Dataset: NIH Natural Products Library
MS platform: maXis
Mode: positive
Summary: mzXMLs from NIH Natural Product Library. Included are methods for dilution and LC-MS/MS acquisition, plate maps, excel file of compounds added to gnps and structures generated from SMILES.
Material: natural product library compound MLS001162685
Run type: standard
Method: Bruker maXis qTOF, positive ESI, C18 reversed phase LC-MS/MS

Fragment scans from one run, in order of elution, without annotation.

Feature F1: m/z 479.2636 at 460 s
212.913 = 171; 227.024 = 1335; 245.015 = 1164; 283.266 = 1130; 374.250 = 1027; 397.911 = 1199; 406.216 = 856; 415.312 = 651; 440.326 = 1438; 476.324 = 890; 477.245 = 925; 479.269 = 9999

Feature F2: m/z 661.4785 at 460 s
321.112 = 1593; 409.137 = 1770; 477.336 = 2389; 499.748 = 2124; 503.555 = 1814; 506.655 = 1726; 519.295 = 2080; 552.655 = 1814; 599.415 = 1593; 600.029 = 1637; 607.399 = 1637; 618.897 = 1814; 659.447 = 2522; 661.478 = 9999

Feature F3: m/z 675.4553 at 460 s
125.020 = 4514; 198.180 = 4355; 226.955 = 3708; 250.866 = 3306; 254.885 = 5401; 310.211 = 3627; 311.116 = 3549; 315.099 = 3306; 352.135 = 3627; 537.395 = 9999; 538.437 = 3549; 631.237 = 3549; 642.452 = 4193; 673.919 = 3387

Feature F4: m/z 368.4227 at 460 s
107.090 = 2793; 116.067 = 1520; 128.988 = 490; 180.953 = 2108; 194.923 = 2254; 243.230 = 1765; 246.788 = 735; 268.725 = 1030; 276.252 = 1520; 324.312 = 1617; 327.211 = 2059; 341.307 = 1471; 352.393 = 2059; 368.427 = 9999

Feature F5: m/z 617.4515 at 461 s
168.937 = 1608; 170.933 = 1567; 175.040 = 1131; 203.116 = 1389; 222.947 = 1329; 236.887 = 1091; 240.960 = 1627; 407.926 = 1111; 409.146 = 1706; 410.155 = 1031; 577.336 = 1150; 579.328 = 2401; 584.405 = 1052; 617.458 = 9999

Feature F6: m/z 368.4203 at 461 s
95.082 = 3396; 142.164 = 9999; 184.107 = 7733; 198.132 = 9239; 281.090 = 5470; 302.107 = 9239; 307.322 = 943; 310.309 = 3206; 325.327 = 8298; 337.717 = 8110; 352.961 = 1698; 366.673 = 5094

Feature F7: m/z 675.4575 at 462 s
117.092 = 2417; 175.132 = 3022; 179.145 = 2417; 200.862 = 2307; 248.109 = 2472; 252.869 = 2087; 253.134 = 2032; 287.142 = 2307; 378.300 = 2032; 478.132 = 2307; 537.395 = 3625; 540.400 = 2583; 673.480 = 2087; 675.466 = 9999

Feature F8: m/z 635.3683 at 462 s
146.145 = 2759; 187.077 = 4631; 189.096 = 2610; 205.082 = 3349; 211.099 = 5371; 223.098 = 3989; 226.950 = 4235; 232.178 = 2610; 233.081 = 3794; 251.093 = 4138; 326.171 = 3842; 464.207 = 2561; 632.448 = 9999; 633.452 = 5517

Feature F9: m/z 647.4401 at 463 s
139.109 = 1566; 193.102 = 1373; 229.080 = 1263; 241.108 = 1703; 299.167 = 1593; 302.256 = 1318; 535.320 = 2280; 537.400 = 1428; 558.408 = 1291; 590.405 = 1373; 638.710 = 1456; 644.402 = 1538; 645.462 = 1841; 647.445 = 9999

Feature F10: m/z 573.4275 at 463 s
128.953 = 825; 146.964 = 809; 151.981 = 666; 168.938 = 889; 203.108 = 762; 211.102 = 714; 325.137 = 730; 331.238 = 714; 441.245 = 825; 461.289 = 778; 464.119 = 873; 488.735 = 873; 553.680 = 825; 573.433 = 9999

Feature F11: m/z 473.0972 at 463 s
116.055 = 2724; 117.060 = 1601; 143.014 = 1433; 153.016 = 1180; 165.192 = 1377; 172.117 = 9999; 173.117 = 1517; 202.122 = 1208; 208.082 = 1265; 251.047 = 1180; 303.177 = 1208; 307.109 = 1461; 355.359 = 1489; 471.331 = 1629

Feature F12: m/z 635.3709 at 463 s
111.045 = 5000; 161.099 = 8237; 178.132 = 5185; 187.086 = 9999; 205.085 = 5462; 209.081 = 6295; 226.950 = 8237; 233.082 = 8237; 233.102 = 5647; 251.090 = 7682; 297.908 = 5092; 575.359 = 5462; 632.425 = 7682; 633.436 = 7867

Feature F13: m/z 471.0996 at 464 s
95.003 = 839; 103.008 = 671; 116.053 = 4948; 117.057 = 755; 118.054 = 1158; 172.117 = 9999; 172.150 = 705; 174.109 = 772; 197.930 = 738; 208.069 = 1225; 247.889 = 688; 269.839 = 688; 270.022 = 721; 429.283 = 1006

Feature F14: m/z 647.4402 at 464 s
132.108 = 1326; 137.102 = 1326; 181.049 = 1603; 226.949 = 1243; 280.166 = 1629; 284.148 = 1409; 397.343 = 1299; 473.119 = 1933; 535.317 = 2071; 537.399 = 1767; 619.441 = 1326; 638.613 = 1437; 645.499 = 1684; 647.446 = 9999

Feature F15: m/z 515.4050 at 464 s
115.021 = 9999; 117.090 = 3027; 124.083 = 3098; 142.845 = 2956; 143.017 = 5561; 145.009 = 2888; 171.144 = 2956; 172.116 = 4577; 184.897 = 2817; 198.096 = 3449; 249.157 = 3239; 511.343 = 2956; 512.351 = 2956; 513.212 = 2888

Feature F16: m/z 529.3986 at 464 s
133.089 = 8103; 143.016 = 8795; 155.850 = 8446; 158.162 = 7242; 161.059 = 7067; 172.100 = 9138; 179.075 = 8620; 184.897 = 9999; 186.880 = 7242; 200.865 = 8964; 202.969 = 7067; 342.263 = 7759; 459.529 = 8620; 482.388 = 8620

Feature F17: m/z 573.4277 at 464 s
210.041 = 1313; 291.077 = 1178; 333.207 = 1111; 333.283 = 1784; 371.170 = 1313; 422.321 = 1111; 439.153 = 1413; 453.215 = 1111; 515.324 = 1077; 543.889 = 1178; 545.371 = 1413; 570.383 = 1145; 571.384 = 1077; 573.434 = 9999

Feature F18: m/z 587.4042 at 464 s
145.962 = 6026; 158.967 = 5587; 169.119 = 6322; 185.086 = 6466; 221.237 = 8232; 255.244 = 5587; 331.882 = 5878; 342.193 = 5730; 350.982 = 5730; 371.161 = 6466; 478.230 = 7349; 584.381 = 6322; 585.367 = 9999; 585.880 = 6026

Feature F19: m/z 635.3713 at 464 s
205.078 = 5224; 210.090 = 4887; 226.944 = 7778; 244.128 = 5000; 245.141 = 8998; 251.090 = 5224; 283.261 = 6332; 368.275 = 5331; 396.269 = 5556; 515.343 = 4887; 572.386 = 6113; 632.432 = 6220; 633.146 = 6777; 633.439 = 9999

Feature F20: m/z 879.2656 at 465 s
116.053 = 2079; 128.144 = 577; 172.116 = 4694; 173.120 = 438; 268.026 = 367; 270.024 = 323; 286.037 = 768; 288.037 = 444; 395.161 = 221; 471.107 = 9999; 472.111 = 1927; 473.104 = 5327; 474.106 = 1215; 475.101 = 745

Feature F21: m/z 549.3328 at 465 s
120.980 = 1821; 161.059 = 5371; 167.072 = 4660; 179.069 = 3518; 180.079 = 1821; 207.067 = 2191; 225.076 = 6821; 226.080 = 2593; 437.198 = 2068; 437.244 = 2715; 438.223 = 2005; 439.232 = 2253; 489.316 = 5000; 549.340 = 9999

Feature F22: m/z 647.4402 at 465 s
173.116 = 1220; 196.103 = 1310; 226.952 = 2173; 230.111 = 1220; 365.195 = 1517; 411.152 = 1161; 473.112 = 1399; 474.531 = 1488; 475.099 = 1190; 485.244 = 1250; 535.320 = 5922; 536.318 = 1726; 644.755 = 1339; 647.447 = 9999

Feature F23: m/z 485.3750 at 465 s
121.880 = 1708; 134.016 = 2146; 142.938 = 1999; 166.189 = 1854; 167.915 = 2243; 187.155 = 3464; 204.019 = 2048; 297.098 = 1950; 321.144 = 2585; 447.892 = 2439; 458.101 = 1805; 482.266 = 1805; 483.321 = 2048; 485.382 = 9999

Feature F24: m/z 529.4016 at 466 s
123.045 = 2315; 133.080 = 2463; 140.144 = 2561; 143.015 = 2265; 165.054 = 2661; 177.092 = 2217; 363.053 = 2512; 482.375 = 3989; 483.408 = 2168; 498.543 = 2217; 525.874 = 2265; 526.266 = 2168; 526.385 = 2315; 529.398 = 9999

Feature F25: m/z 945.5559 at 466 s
116.054 = 2267; 226.949 = 1241; 227.078 = 1146; 265.962 = 1409; 285.037 = 1217; 297.908 = 1193; 431.166 = 2434; 431.211 = 1169; 432.170 = 1241; 474.935 = 1169; 537.395 = 9999; 538.402 = 3032; 538.453 = 1217; 539.392 = 1909

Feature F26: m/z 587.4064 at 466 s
95.926 = 2839; 121.069 = 2531; 158.969 = 2469; 176.082 = 2715; 199.201 = 2715; 218.052 = 3086; 222.993 = 2839; 226.955 = 2900; 442.793 = 2900; 455.502 = 3086; 570.207 = 2469; 584.881 = 3147; 585.512 = 2839; 587.413 = 9999

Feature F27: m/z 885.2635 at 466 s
116.053 = 2065; 172.115 = 5624; 173.117 = 1821; 174.115 = 995; 218.073 = 605; 288.031 = 782; 471.107 = 1925; 472.108 = 870; 473.105 = 9999; 474.109 = 2780; 475.099 = 3215; 476.104 = 878; 477.092 = 1312; 883.521 = 767

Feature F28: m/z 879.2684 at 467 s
116.053 = 1645; 128.145 = 731; 172.117 = 4499; 173.118 = 489; 208.074 = 302; 268.024 = 455; 286.038 = 880; 287.042 = 324; 356.050 = 306; 471.107 = 9999; 472.108 = 1929; 473.104 = 5483; 474.110 = 1402; 475.108 = 522

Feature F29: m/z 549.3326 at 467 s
107.969 = 5116; 111.121 = 4645; 121.060 = 7165; 139.074 = 7793; 161.054 = 7712; 183.064 = 4487; 189.061 = 5745; 206.998 = 4880; 207.065 = 5983; 225.072 = 7793; 434.205 = 4802; 434.249 = 9999; 489.315 = 4645; 491.337 = 5273

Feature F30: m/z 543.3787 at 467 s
102.982 = 1389; 123.030 = 1389; 158.969 = 1444; 177.010 = 1472; 184.890 = 1250; 186.892 = 1278; 194.110 = 1250; 215.138 = 1583; 316.185 = 1278; 342.198 = 1250; 348.805 = 1222; 378.196 = 1306; 490.308 = 1389; 543.384 = 9999

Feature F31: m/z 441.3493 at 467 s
101.886 = 1272; 159.831 = 4182; 181.045 = 6725; 199.125 = 7271; 372.781 = 9818; 376.336 = 9269; 389.928 = 9999; 399.282 = 7271; 400.098 = 6363; 438.505 = 5636

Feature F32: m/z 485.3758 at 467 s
132.901 = 8368; 142.936 = 7958; 175.056 = 9589; 177.166 = 8368; 223.104 = 9999; 236.143 = 6122; 283.253 = 9389; 294.883 = 8568; 405.362 = 6528; 415.763 = 7753; 435.462 = 6327; 455.337 = 6733; 482.268 = 9389; 483.348 = 8368

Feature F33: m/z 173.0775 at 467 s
107.075 = 9999; 116.063 = 6225; 129.067 = 6982; 142.071 = 5849; 155.061 = 7358; 157.091 = 6791; 158.100 = 5283; 159.090 = 8114; 160.103 = 7167

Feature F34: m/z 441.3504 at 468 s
109.068 = 3166; 110.074 = 3044; 134.092 = 2484; 153.051 = 3044; 157.053 = 2361; 159.125 = 2546; 164.153 = 2732; 181.047 = 2422; 215.266 = 2920; 287.128 = 2422; 371.158 = 2298; 374.304 = 2546; 438.520 = 2236; 441.352 = 9999

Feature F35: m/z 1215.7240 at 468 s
145.960 = 9657; 162.005 = 8471; 226.957 = 7286; 227.955 = 7965; 352.805 = 7286; 355.085 = 8471; 365.112 = 7623; 387.695 = 7455; 443.108 = 9999; 468.245 = 7286; 487.311 = 7286; 616.765 = 7623; 713.063 = 7965; 717.619 = 7623

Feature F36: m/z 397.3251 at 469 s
98.970 = 1100; 158.992 = 1770; 184.886 = 1627; 202.986 = 1961; 227.138 = 1961; 228.282 = 1244; 233.074 = 1675; 302.962 = 239; 311.060 = 1866; 311.288 = 1961; 336.325 = 2009; 355.198 = 1196; 394.896 = 2057; 397.331 = 9999

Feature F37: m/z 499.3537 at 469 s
141.145 = 7939; 158.974 = 7351; 176.016 = 6466; 184.890 = 9999; 209.987 = 6030; 226.952 = 6321; 247.054 = 9260; 397.233 = 7648; 423.063 = 6321; 442.371 = 5879; 459.314 = 6321; 471.372 = 7351; 497.323 = 7060; 497.354 = 7497

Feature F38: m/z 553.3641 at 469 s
115.964 = 3137; 117.957 = 3332; 137.061 = 2942; 195.068 = 3464; 198.979 = 3071; 210.076 = 2876; 254.254 = 3398; 298.341 = 3593; 331.089 = 3137; 332.191 = 2876; 400.795 = 3725; 550.630 = 6537; 551.354 = 5883; 551.635 = 9999

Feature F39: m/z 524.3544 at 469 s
101.058 = 8266; 184.892 = 7883; 185.978 = 8457; 243.867 = 8075; 274.162 = 7692; 275.112 = 9999; 400.154 = 7495; 432.526 = 7692; 475.165 = 7692; 480.303 = 7112; 488.274 = 7692; 489.317 = 9228; 522.598 = 9037; 522.807 = 7495

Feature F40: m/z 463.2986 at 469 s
123.118 = 3678; 126.001 = 4715; 131.170 = 4341; 141.055 = 4622; 149.090 = 4903; 171.089 = 3018; 231.148 = 4056; 233.082 = 3586; 239.067 = 3301; 243.134 = 5281; 327.060 = 3112; 351.171 = 9999; 407.243 = 3207; 461.332 = 3678

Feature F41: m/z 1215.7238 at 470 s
158.964 = 2751; 226.957 = 1203; 333.934 = 1576; 350.114 = 1490; 359.886 = 1203; 384.203 = 1232; 429.151 = 1404; 536.765 = 1261; 554.280 = 1318; 599.406 = 1261; 627.562 = 1232; 723.410 = 1261; 1211.886 = 1633; 1215.741 = 9999

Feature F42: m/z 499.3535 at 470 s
107.971 = 1763; 139.058 = 1763; 172.119 = 2158; 206.000 = 1982; 223.121 = 1806; 226.949 = 3833; 231.000 = 1894; 247.047 = 1806; 284.030 = 1763; 318.873 = 2070; 391.213 = 2114; 429.287 = 1763; 459.322 = 1938; 499.360 = 9999

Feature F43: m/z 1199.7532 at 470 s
136.072 = 1074; 207.135 = 1100; 219.154 = 1227; 243.848 = 1048; 262.195 = 1074; 384.043 = 1100; 399.966 = 1177; 419.924 = 1048; 465.213 = 1074; 507.695 = 1227; 528.332 = 1406; 538.408 = 1125; 703.728 = 1074; 1199.764 = 9999

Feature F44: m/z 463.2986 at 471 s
113.061 = 8183; 116.971 = 9091; 129.985 = 9999; 133.075 = 7270; 133.984 = 8183; 137.098 = 9999; 142.059 = 9091; 160.078 = 7270; 187.033 = 7636; 236.054 = 9999; 241.152 = 7636; 337.172 = 6908; 351.184 = 7817; 461.342 = 7997

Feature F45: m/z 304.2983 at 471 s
121.064 = 5512; 137.095 = 5385; 155.076 = 4743; 207.921 = 3718; 212.241 = 9999; 213.244 = 4231; 214.178 = 5639; 214.268 = 2563; 219.981 = 3974; 234.117 = 5639; 235.126 = 2563; 251.288 = 4743; 304.296 = 5126

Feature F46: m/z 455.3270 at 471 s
109.068 = 9090; 149.175 = 3818; 184.878 = 4545; 215.117 = 4545; 371.164 = 6365; 400.878 = 7820; 417.257 = 5819; 423.263 = 3453; 427.326 = 4364; 449.254 = 5273; 450.516 = 6365; 453.220 = 3999; 453.270 = 9999; 453.321 = 5456

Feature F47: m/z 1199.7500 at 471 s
158.966 = 1587; 219.175 = 3293; 226.952 = 3144; 299.129 = 1496; 381.310 = 1766; 430.921 = 1227; 459.943 = 1227; 899.618 = 1407; 922.589 = 1946; 1185.084 = 1348; 1197.221 = 1197; 1197.745 = 1527; 1197.842 = 1437; 1199.765 = 9999

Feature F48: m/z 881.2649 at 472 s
128.149 = 1442; 172.116 = 7236; 192.075 = 1736; 268.030 = 2088; 286.042 = 2206; 305.152 = 1529; 372.166 = 1617; 465.453 = 1617; 471.105 = 9999; 472.112 = 4411; 473.107 = 8178; 474.094 = 3176; 475.086 = 2235; 505.495 = 1853

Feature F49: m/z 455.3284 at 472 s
122.098 = 9999; 137.056 = 7361; 138.032 = 8302; 172.116 = 9244; 180.148 = 6603; 183.784 = 7548; 184.900 = 9431; 235.062 = 8870; 292.015 = 9999; 335.158 = 9431; 359.102 = 6980; 360.196 = 8302; 373.919 = 7735; 452.225 = 6603

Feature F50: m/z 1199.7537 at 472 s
155.054 = 7396; 158.963 = 7250; 219.166 = 8411; 226.949 = 5944; 243.938 = 5944; 261.190 = 6381; 374.913 = 6959; 439.850 = 7537; 564.226 = 6813; 714.253 = 6381; 900.607 = 6668; 922.601 = 9858; 923.602 = 6381; 1195.828 = 9999

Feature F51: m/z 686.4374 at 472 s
104.846 = 2049; 130.985 = 1763; 165.054 = 1721; 289.132 = 2049; 295.710 = 1721; 322.065 = 1844; 323.356 = 1681; 529.380 = 1844; 550.846 = 1721; 603.413 = 1681; 629.403 = 1557; 637.343 = 1803; 684.417 = 1885; 686.446 = 9999

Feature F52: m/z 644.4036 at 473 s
125.096 = 3586; 163.073 = 3518; 188.145 = 3518; 209.079 = 3723; 213.074 = 7446; 228.139 = 5932; 247.144 = 3586; 268.964 = 4069; 321.176 = 3586; 345.249 = 3518; 423.198 = 5102; 475.284 = 5449; 535.315 = 4482; 644.410 = 9999

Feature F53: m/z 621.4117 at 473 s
147.080 = 2727; 256.126 = 2318; 274.149 = 2500; 287.229 = 2546; 297.273 = 2136; 309.332 = 2228; 324.101 = 1999; 340.371 = 2500; 469.011 = 2773; 530.737 = 2228; 586.307 = 2091; 612.566 = 2773; 619.403 = 2455; 621.420 = 9999

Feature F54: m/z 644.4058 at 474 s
228.139 = 2510; 234.152 = 3025; 246.152 = 3247; 292.162 = 2472; 320.150 = 4392; 321.154 = 2472; 472.267 = 3396; 473.286 = 2693; 528.341 = 2472; 534.302 = 2768; 535.330 = 5053; 584.399 = 2915; 642.421 = 7787; 644.411 = 9999

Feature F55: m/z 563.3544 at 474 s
105.070 = 2956; 133.067 = 4842; 151.079 = 2892; 156.998 = 2956; 179.073 = 6917; 181.125 = 3018; 197.081 = 7231; 392.226 = 3207; 448.266 = 3710; 454.925 = 2956; 491.207 = 3396; 503.338 = 6037; 560.391 = 6413; 561.393 = 9999

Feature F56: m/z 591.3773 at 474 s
107.965 = 7216; 252.882 = 6524; 309.323 = 7913; 317.219 = 6384; 320.862 = 7497; 323.152 = 7216; 362.114 = 6248; 479.267 = 9162; 527.290 = 6108; 587.956 = 6940; 588.405 = 8053; 588.439 = 7081; 588.552 = 9999; 589.403 = 7357

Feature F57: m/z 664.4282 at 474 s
107.968 = 7220; 136.081 = 6668; 164.074 = 7496; 171.112 = 7914; 196.977 = 6251; 309.281 = 6251; 311.303 = 9999; 351.184 = 6251; 439.224 = 6944; 495.283 = 6251; 586.866 = 6527; 609.063 = 6251; 660.491 = 6803; 662.486 = 9441

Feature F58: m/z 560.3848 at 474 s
133.077 = 2131; 151.077 = 3278; 179.072 = 4262; 197.084 = 9999; 198.085 = 2418; 336.135 = 3237; 347.264 = 2171; 391.215 = 4509; 448.269 = 2868; 503.328 = 3525; 521.097 = 2254; 535.382 = 2336; 558.375 = 3361; 560.388 = 7460

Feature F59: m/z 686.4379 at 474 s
97.100 = 2475; 172.119 = 2030; 213.948 = 2178; 214.956 = 2573; 297.270 = 2425; 309.282 = 1980; 312.296 = 3762; 327.247 = 2228; 488.344 = 2079; 533.344 = 2573; 537.412 = 2129; 604.328 = 2129; 682.627 = 2030; 686.447 = 9999

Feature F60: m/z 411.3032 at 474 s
121.893 = 1428; 129.987 = 4614; 171.102 = 3845; 184.897 = 2527; 243.230 = 2746; 298.056 = 3296; 371.158 = 4174; 396.118 = 3735; 403.417 = 2856; 408.791 = 2087; 409.448 = 2636; 411.303 = 9999

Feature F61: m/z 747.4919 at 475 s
122.107 = 4690; 169.093 = 6723; 205.087 = 4955; 226.951 = 4955; 251.094 = 7877; 253.100 = 4955; 269.099 = 5841; 402.254 = 4780; 460.268 = 4780; 491.347 = 8227; 685.476 = 5487; 688.519 = 9999; 744.537 = 6545; 745.506 = 5398

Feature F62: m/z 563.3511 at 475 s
133.066 = 4333; 135.079 = 1497; 150.845 = 1444; 151.078 = 3663; 179.071 = 6901; 180.072 = 1845; 181.120 = 2648; 197.081 = 9999; 391.223 = 1444; 449.264 = 1926; 451.539 = 1766; 503.341 = 3609; 560.386 = 3235; 561.387 = 2032

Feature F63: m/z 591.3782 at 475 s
202.133 = 1198; 247.135 = 1198; 282.285 = 1198; 283.062 = 1272; 284.064 = 1467; 320.866 = 1222; 393.307 = 1394; 461.248 = 1907; 463.257 = 1198; 479.261 = 3227; 480.260 = 2225; 551.416 = 1149; 589.434 = 2250; 591.385 = 9999

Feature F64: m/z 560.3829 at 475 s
150.130 = 2652; 151.077 = 4838; 179.070 = 7722; 180.072 = 4326; 197.082 = 9999; 391.198 = 3582; 446.254 = 7022; 448.270 = 6836; 451.243 = 5350; 503.339 = 6650; 557.376 = 2791; 557.630 = 2884; 558.374 = 9676; 558.444 = 3117

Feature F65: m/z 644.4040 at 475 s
213.064 = 820; 216.141 = 857; 232.132 = 882; 256.132 = 795; 262.152 = 969; 278.141 = 795; 445.259 = 733; 477.316 = 1490; 532.289 = 832; 536.345 = 820; 584.395 = 782; 586.415 = 1366; 642.422 = 9999; 644.409 = 1727

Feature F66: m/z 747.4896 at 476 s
205.089 = 2455; 233.086 = 2036; 247.116 = 1737; 251.093 = 3054; 294.131 = 2005; 296.174 = 1826; 575.358 = 2215; 635.370 = 1976; 686.483 = 1677; 687.488 = 1766; 689.549 = 2275; 744.548 = 1976; 745.508 = 2993; 747.500 = 9999

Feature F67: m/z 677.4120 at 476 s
120.985 = 7223; 215.073 = 7641; 222.990 = 6804; 320.869 = 6664; 393.157 = 7083; 399.222 = 6804; 456.832 = 6943; 477.319 = 6943; 505.249 = 7502; 565.313 = 9585; 617.405 = 8887; 618.412 = 8613; 642.426 = 9585; 642.927 = 9999

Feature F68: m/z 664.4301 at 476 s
109.103 = 3838; 127.150 = 4640; 142.168 = 4464; 150.982 = 4194; 175.148 = 3838; 252.890 = 4104; 311.292 = 8387; 334.134 = 4018; 550.855 = 4374; 573.424 = 4194; 661.368 = 7765; 661.479 = 9999; 662.420 = 3838; 662.485 = 4820

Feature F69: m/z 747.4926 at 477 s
187.082 = 3776; 205.084 = 7153; 206.087 = 2976; 251.093 = 9999; 252.098 = 4974; 269.102 = 3600; 317.180 = 3644; 403.216 = 3243; 575.359 = 4798; 627.467 = 3553; 687.486 = 3776; 688.507 = 4576; 744.540 = 3066; 745.512 = 3377

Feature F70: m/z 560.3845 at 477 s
161.064 = 2340; 179.072 = 4765; 197.081 = 4170; 234.115 = 3361; 334.134 = 3064; 335.125 = 2213; 372.193 = 2213; 446.248 = 5659; 447.267 = 4638; 448.256 = 4936; 450.284 = 2383; 451.237 = 2893; 503.325 = 5703; 558.378 = 9999

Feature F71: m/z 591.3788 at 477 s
185.905 = 2701; 214.942 = 2539; 224.977 = 2431; 310.322 = 2593; 333.858 = 3135; 367.149 = 2431; 452.419 = 2431; 478.307 = 2539; 479.264 = 9999; 480.265 = 2431; 480.290 = 2972; 581.733 = 2431; 588.555 = 2755; 589.433 = 5619

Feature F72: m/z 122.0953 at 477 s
106.065 = 6040; 106.982 = 1981; 107.074 = 9999

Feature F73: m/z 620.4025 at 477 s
131.131 = 6518; 166.086 = 5732; 219.176 = 9999; 240.969 = 4834; 242.951 = 5170; 243.125 = 6068; 329.151 = 6182; 331.169 = 5396; 480.787 = 5396; 495.606 = 5170; 575.328 = 4943; 617.341 = 4720; 617.447 = 9100; 617.461 = 7080

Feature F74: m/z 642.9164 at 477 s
142.109 = 3915; 189.122 = 4278; 262.144 = 4399; 283.263 = 3676; 423.203 = 5062; 474.283 = 6689; 477.324 = 9999; 478.336 = 3736; 524.802 = 4097; 526.380 = 5000; 532.293 = 4157; 534.309 = 3494; 584.384 = 4760; 586.405 = 9883

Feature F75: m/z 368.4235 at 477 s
155.036 = 1371; 183.778 = 1980; 223.106 = 1675; 232.949 = 1726; 233.967 = 812; 284.309 = 2284; 297.678 = 2944; 307.123 = 1929; 307.196 = 1776; 308.254 = 1319; 337.135 = 1827; 368.424 = 9999

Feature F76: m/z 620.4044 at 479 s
214.018 = 1178; 240.969 = 1063; 260.175 = 1108; 310.313 = 1778; 312.339 = 1339; 405.274 = 1224; 409.967 = 1316; 585.378 = 1224; 617.456 = 1409; 618.348 = 1339; 618.467 = 1409; 618.556 = 1409; 618.872 = 1293; 620.407 = 9999

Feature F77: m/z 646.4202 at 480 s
123.075 = 1800; 139.081 = 1936; 188.142 = 2204; 213.075 = 5673; 252.154 = 2419; 290.039 = 1800; 305.173 = 2204; 413.286 = 2070; 474.285 = 3010; 535.327 = 4194; 586.410 = 3466; 587.409 = 2580; 590.382 = 1747; 646.427 = 9999

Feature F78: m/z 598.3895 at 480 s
107.963 = 5245; 128.929 = 5731; 226.949 = 5122; 243.047 = 5245; 243.165 = 5490; 311.304 = 5731; 340.366 = 8536; 365.245 = 5245; 421.234 = 5122; 459.316 = 5490; 505.360 = 5367; 584.020 = 5731; 595.375 = 9999; 596.413 = 7440

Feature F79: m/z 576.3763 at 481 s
118.096 = 720; 124.138 = 638; 166.096 = 774; 235.086 = 638; 301.198 = 584; 331.770 = 598; 425.181 = 598; 466.235 = 598; 551.322 = 625; 573.389 = 978; 573.442 = 924; 574.352 = 611; 574.402 = 720; 576.385 = 9999

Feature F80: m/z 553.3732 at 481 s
131.085 = 5249; 144.075 = 6001; 177.126 = 5874; 236.130 = 9120; 237.139 = 7248; 259.273 = 7248; 267.282 = 7375; 334.826 = 5249; 391.280 = 9746; 392.310 = 6001; 421.239 = 5375; 550.630 = 9999; 551.633 = 9247; 551.827 = 5874

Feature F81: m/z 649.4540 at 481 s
121.064 = 3730; 153.054 = 5136; 205.088 = 3298; 213.082 = 4216; 214.084 = 4108; 474.288 = 3838; 475.268 = 4648; 535.322 = 4323; 537.337 = 3838; 589.428 = 3352; 646.412 = 6972; 646.439 = 4108; 647.439 = 5029; 649.458 = 9999

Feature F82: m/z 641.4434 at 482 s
172.118 = 2157; 178.163 = 2079; 245.124 = 2431; 271.188 = 1960; 283.261 = 4509; 311.326 = 1960; 335.187 = 2627; 355.152 = 2431; 388.282 = 2196; 391.273 = 2588; 472.444 = 2863; 477.318 = 9999; 478.326 = 3215; 555.362 = 1960

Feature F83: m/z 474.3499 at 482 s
104.142 = 2210; 116.054 = 4819; 132.990 = 3078; 135.046 = 3623; 153.053 = 4672; 171.069 = 4855; 172.115 = 9999; 173.124 = 2717; 184.888 = 2827; 305.177 = 2717; 347.180 = 2754; 362.234 = 5361; 365.194 = 3479; 418.296 = 2282

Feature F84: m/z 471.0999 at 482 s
116.051 = 9223; 120.061 = 1343; 136.979 = 1284; 150.090 = 1731; 164.109 = 1612; 172.117 = 9999; 173.117 = 1402; 250.114 = 1402; 254.767 = 1731; 262.039 = 1343; 360.210 = 1701; 362.234 = 3342; 363.227 = 1612; 400.264 = 1373

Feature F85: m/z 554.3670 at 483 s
158.963 = 823; 160.960 = 823; 234.114 = 892; 252.118 = 840; 257.178 = 909; 279.149 = 1389; 299.121 = 961; 313.186 = 1080; 391.280 = 3293; 392.281 = 1338; 546.072 = 857; 551.351 = 857; 551.508 = 857; 554.372 = 9999

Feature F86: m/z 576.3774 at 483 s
129.991 = 1199; 238.909 = 1226; 272.970 = 1499; 277.212 = 1090; 300.969 = 1144; 365.134 = 1581; 371.170 = 1199; 372.164 = 1172; 532.353 = 1444; 573.485 = 1362; 573.536 = 1254; 574.340 = 1226; 574.418 = 1199; 576.386 = 9999

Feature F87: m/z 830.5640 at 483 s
178.089 = 3147; 187.109 = 3091; 259.093 = 2754; 283.098 = 2754; 285.844 = 2641; 385.205 = 3315; 503.257 = 2810; 578.395 = 3933; 658.408 = 2754; 718.447 = 3147; 772.561 = 2922; 827.615 = 3259; 827.832 = 2978; 830.567 = 9999

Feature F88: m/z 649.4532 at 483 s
193.049 = 2656; 243.949 = 2407; 323.248 = 2324; 377.274 = 2448; 400.316 = 2324; 401.798 = 2531; 423.197 = 2448; 477.322 = 2739; 535.327 = 2365; 538.341 = 2365; 589.437 = 2822; 646.442 = 2282; 647.445 = 9999; 649.458 = 6391

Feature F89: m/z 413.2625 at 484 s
137.102 = 1950; 171.009 = 4731; 173.078 = 2048; 189.011 = 4047; 196.965 = 2829; 229.155 = 2341; 301.142 = 9999; 302.058 = 2341; 341.288 = 2146; 343.120 = 2048; 366.402 = 1950; 368.298 = 2243; 372.154 = 1950; 413.256 = 6098

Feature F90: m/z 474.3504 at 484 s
107.900 = 2356; 116.053 = 8651; 117.060 = 2356; 118.049 = 2549; 153.056 = 3462; 172.114 = 5864; 173.118 = 3318; 184.886 = 3125; 218.084 = 2595; 249.068 = 5385; 305.127 = 5288; 362.226 = 9999; 363.240 = 3220; 474.351 = 9950

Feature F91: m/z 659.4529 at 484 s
139.121 = 2829; 223.145 = 5366; 228.142 = 3318; 269.149 = 2878; 320.857 = 2780; 353.211 = 3708; 381.271 = 3025; 465.329 = 7558; 486.284 = 3415; 488.316 = 3073; 576.397 = 2878; 599.435 = 3269; 659.447 = 9999; 659.458 = 4340
